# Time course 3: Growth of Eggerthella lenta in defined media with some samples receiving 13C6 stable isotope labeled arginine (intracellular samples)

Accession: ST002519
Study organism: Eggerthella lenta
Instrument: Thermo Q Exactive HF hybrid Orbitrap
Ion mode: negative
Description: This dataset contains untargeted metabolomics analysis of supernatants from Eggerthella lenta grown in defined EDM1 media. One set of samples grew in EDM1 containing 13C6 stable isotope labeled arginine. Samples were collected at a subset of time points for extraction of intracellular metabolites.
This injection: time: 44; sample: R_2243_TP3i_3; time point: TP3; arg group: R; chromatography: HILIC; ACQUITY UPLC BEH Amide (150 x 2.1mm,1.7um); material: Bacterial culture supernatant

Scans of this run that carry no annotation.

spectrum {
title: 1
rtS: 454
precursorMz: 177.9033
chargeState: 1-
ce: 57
99.926 18.7%
104.903 1.3%
177.903 100.0%
}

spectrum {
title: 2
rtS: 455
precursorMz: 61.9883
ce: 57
61.988 100.0%
}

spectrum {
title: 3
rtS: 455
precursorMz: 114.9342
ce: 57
72.046 6.5%
97.931 71.1%
98.025 14.4%
99.926 44.8%
114.934 100.0%
}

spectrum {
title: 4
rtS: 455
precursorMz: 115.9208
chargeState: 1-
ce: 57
72.046 6.3%
73.030 20.6%
98.025 12.1%
99.926 100.0%
115.921 39.4%
}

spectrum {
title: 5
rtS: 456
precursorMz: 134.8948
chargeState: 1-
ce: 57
64.365 3.8%
77.280 4.1%
99.926 21.2%
134.895 100.0%
}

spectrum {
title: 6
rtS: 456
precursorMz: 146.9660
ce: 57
61.988 100.0%
101.925 10.5%
117.919 30.1%
133.751 9.9%
}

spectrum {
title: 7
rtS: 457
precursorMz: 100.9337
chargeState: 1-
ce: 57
99.904 1.1%
99.926 100.0%
100.926 4.0%
100.934 2.7%
}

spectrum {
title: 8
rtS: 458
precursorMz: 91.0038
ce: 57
57.270 96.3%
57.314 100.0%
}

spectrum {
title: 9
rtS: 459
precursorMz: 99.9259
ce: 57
99.905 0.9%
99.926 100.0%
}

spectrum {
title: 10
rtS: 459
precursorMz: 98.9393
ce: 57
96.976 100.0%
}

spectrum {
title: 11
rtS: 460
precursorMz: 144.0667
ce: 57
99.926 13.7%
115.921 100.0%
116.928 3.8%
144.067 3.2%
}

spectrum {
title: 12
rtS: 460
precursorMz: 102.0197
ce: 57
99.926 100.0%
102.019 26.3%
}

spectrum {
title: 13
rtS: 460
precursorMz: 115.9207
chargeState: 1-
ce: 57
52.045 15.3%
63.038 15.7%
73.030 20.8%
99.926 100.0%
115.921 64.3%
}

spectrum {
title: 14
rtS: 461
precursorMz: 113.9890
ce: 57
83.980 41.1%
97.932 100.0%
}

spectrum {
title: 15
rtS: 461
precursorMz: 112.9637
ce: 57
52.604 24.5%
53.093 24.8%
59.047 23.1%
62.375 23.4%
68.996 100.0%
96.036 23.7%
}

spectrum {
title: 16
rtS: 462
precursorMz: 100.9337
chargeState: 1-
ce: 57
99.905 1.4%
99.926 100.0%
100.926 4.9%
100.934 2.7%
}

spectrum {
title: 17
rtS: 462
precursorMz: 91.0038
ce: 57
50.980 95.6%
62.625 100.0%
65.197 82.2%
66.212 80.6%
84.502 86.5%
}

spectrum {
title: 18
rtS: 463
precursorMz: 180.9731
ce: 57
68.996 7.3%
71.014 7.9%
101.024 8.0%
112.986 100.0%
}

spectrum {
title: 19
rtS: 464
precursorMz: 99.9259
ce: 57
52.942 0.6%
97.930 0.6%
99.926 100.0%
}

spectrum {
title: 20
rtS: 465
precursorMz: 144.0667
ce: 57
99.926 15.2%
100.078 2.8%
115.921 100.0%
116.929 4.5%
144.067 4.9%
}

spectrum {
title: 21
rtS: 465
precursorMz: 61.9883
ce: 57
61.988 100.0%
}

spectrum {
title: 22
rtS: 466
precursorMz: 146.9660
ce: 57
61.988 100.0%
87.925 2.5%
102.949 5.0%
117.919 2.9%
123.946 6.2%
}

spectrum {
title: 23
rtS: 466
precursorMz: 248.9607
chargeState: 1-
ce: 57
51.534 2.2%
80.218 2.4%
94.843 2.4%
109.445 2.4%
110.445 2.4%
112.986 100.0%
134.744 2.6%
}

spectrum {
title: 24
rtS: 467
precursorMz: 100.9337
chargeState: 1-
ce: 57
99.906 1.6%
99.926 100.0%
100.926 4.1%
100.934 1.5%
}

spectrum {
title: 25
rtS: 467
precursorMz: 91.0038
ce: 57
66.229 95.2%
66.547 100.0%
70.592 82.9%
89.363 86.4%
}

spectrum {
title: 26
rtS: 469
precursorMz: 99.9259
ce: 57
99.903 0.7%
99.926 100.0%
99.946 1.8%
}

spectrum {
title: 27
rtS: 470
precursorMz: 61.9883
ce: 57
61.988 100.0%
}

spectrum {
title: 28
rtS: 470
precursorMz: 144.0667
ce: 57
99.926 14.9%
115.921 100.0%
116.929 3.4%
144.066 4.1%
}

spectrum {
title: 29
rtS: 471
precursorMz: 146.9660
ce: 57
61.988 100.0%
87.925 2.4%
102.948 2.8%
123.946 2.9%
}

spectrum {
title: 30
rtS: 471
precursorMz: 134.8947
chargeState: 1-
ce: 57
51.021 2.4%
99.926 17.9%
134.895 100.0%
}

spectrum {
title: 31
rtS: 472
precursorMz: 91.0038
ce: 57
53.645 94.0%
75.058 100.0%
}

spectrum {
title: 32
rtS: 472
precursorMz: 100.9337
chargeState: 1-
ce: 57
99.926 100.0%
99.948 0.6%
100.926 4.1%
100.934 1.4%
}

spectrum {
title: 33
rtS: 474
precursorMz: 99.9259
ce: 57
97.931 0.6%
99.926 100.0%
}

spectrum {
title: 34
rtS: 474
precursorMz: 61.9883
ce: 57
61.988 100.0%
}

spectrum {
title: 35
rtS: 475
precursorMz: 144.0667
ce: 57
99.926 16.5%
115.921 100.0%
116.928 5.6%
132.924 2.2%
144.066 2.5%
}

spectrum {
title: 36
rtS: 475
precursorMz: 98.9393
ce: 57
52.931 100.0%
}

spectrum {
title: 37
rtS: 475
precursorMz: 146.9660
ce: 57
61.988 100.0%
102.949 2.5%
117.919 3.4%
123.947 4.4%
}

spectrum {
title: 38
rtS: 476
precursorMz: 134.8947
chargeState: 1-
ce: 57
99.926 20.3%
134.895 100.0%
}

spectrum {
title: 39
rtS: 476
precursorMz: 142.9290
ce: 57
69.062 14.8%
97.932 15.5%
99.926 18.8%
113.926 100.0%
}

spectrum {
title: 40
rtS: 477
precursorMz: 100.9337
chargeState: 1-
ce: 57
99.926 100.0%
99.947 1.2%
100.926 4.5%
100.934 2.6%
}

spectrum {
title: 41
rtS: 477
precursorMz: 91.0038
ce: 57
63.022 100.0%
66.495 95.6%
66.509 85.1%
68.924 99.9%
71.653 86.9%
}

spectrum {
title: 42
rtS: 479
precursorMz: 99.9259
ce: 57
99.903 0.5%
99.926 100.0%
99.946 1.6%
}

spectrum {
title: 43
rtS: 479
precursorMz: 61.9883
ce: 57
61.988 100.0%
}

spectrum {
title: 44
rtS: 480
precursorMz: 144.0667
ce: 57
99.926 18.8%
115.921 100.0%
116.929 3.6%
144.067 2.3%
}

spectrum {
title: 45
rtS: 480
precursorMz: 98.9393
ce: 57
59.348 100.0%
74.620 92.5%
76.592 82.7%
83.569 95.0%
}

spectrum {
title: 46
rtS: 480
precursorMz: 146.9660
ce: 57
61.988 100.0%
102.949 4.5%
117.919 2.6%
123.946 2.8%
}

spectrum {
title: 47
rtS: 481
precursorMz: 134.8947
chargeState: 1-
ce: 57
82.983 0.9%
96.881 0.8%
99.926 21.2%
134.895 100.0%
}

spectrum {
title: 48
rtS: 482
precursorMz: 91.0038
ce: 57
57.342 82.3%
88.719 100.0%
}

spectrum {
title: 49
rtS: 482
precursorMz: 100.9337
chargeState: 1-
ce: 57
99.926 100.0%
99.947 1.5%
100.926 5.0%
100.934 1.5%
}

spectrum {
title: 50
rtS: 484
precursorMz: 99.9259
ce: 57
99.926 100.0%
99.947 1.2%
}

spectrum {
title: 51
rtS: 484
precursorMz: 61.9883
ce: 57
61.988 100.0%
}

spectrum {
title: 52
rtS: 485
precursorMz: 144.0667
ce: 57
99.926 18.6%
115.921 100.0%
116.928 3.9%
144.066 3.9%
}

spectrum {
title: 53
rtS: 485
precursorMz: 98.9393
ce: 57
66.999 61.6%
82.954 100.0%
}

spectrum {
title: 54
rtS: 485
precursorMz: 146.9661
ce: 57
61.988 100.0%
102.949 3.8%
117.919 2.0%
123.946 3.5%
}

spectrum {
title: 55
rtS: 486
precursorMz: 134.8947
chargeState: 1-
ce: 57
60.084 1.0%
72.977 1.0%
83.985 1.1%
96.126 1.1%
99.926 24.0%
106.949 1.1%
134.895 100.0%
}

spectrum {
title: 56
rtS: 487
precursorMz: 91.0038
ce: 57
80.302 100.0%
80.809 93.4%
}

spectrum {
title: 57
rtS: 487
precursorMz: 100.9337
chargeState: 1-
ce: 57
99.904 0.9%
99.926 100.0%
100.926 4.8%
100.934 1.8%
}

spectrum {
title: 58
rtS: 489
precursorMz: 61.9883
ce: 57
61.988 100.0%
}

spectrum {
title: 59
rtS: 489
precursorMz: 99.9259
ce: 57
50.033 0.5%
70.923 0.7%
99.926 100.0%
}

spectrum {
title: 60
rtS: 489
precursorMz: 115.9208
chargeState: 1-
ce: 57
72.046 6.3%
73.030 8.3%
98.025 10.8%
99.926 100.0%
115.921 21.2%
}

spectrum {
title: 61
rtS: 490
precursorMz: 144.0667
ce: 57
99.926 19.9%
115.921 100.0%
116.928 5.0%
144.066 4.6%
}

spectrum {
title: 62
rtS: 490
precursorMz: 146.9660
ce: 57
61.988 100.0%
87.925 2.4%
102.949 3.1%
117.919 2.1%
123.946 3.1%
129.019 2.3%
}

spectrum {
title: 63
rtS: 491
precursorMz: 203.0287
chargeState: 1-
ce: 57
61.988 100.0%
72.009 3.1%
74.025 2.9%
99.926 4.6%
118.051 13.7%
159.002 3.2%
203.029 5.9%
}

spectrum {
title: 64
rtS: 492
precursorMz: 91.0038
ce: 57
67.152 100.0%
}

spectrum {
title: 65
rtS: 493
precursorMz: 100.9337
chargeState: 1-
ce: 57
99.926 100.0%
100.926 4.4%
100.934 1.0%
}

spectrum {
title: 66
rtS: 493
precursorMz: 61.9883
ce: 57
61.988 100.0%
}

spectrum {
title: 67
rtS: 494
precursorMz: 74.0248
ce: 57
51.215 1.4%
74.025 100.0%
}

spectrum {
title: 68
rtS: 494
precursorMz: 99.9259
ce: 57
97.931 0.8%
99.926 100.0%
}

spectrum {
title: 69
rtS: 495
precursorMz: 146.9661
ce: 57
61.988 100.0%
102.948 3.3%
}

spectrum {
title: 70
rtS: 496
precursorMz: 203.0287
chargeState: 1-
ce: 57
61.988 100.0%
72.009 2.9%
74.025 2.1%
99.926 10.4%
115.920 4.8%
116.929 2.1%
117.929 2.4%
118.051 13.9%
159.002 3.9%
203.029 5.3%
}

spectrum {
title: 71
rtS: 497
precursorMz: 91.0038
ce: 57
64.590 100.0%
}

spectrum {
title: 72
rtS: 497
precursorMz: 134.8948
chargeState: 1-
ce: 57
84.061 2.0%
99.926 19.9%
104.906 1.9%
110.859 1.8%
134.895 100.0%
}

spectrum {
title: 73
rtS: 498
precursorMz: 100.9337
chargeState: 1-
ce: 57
99.926 100.0%
99.948 0.8%
100.926 4.8%
100.934 1.3%
}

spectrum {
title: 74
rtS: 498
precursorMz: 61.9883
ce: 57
61.988 100.0%
}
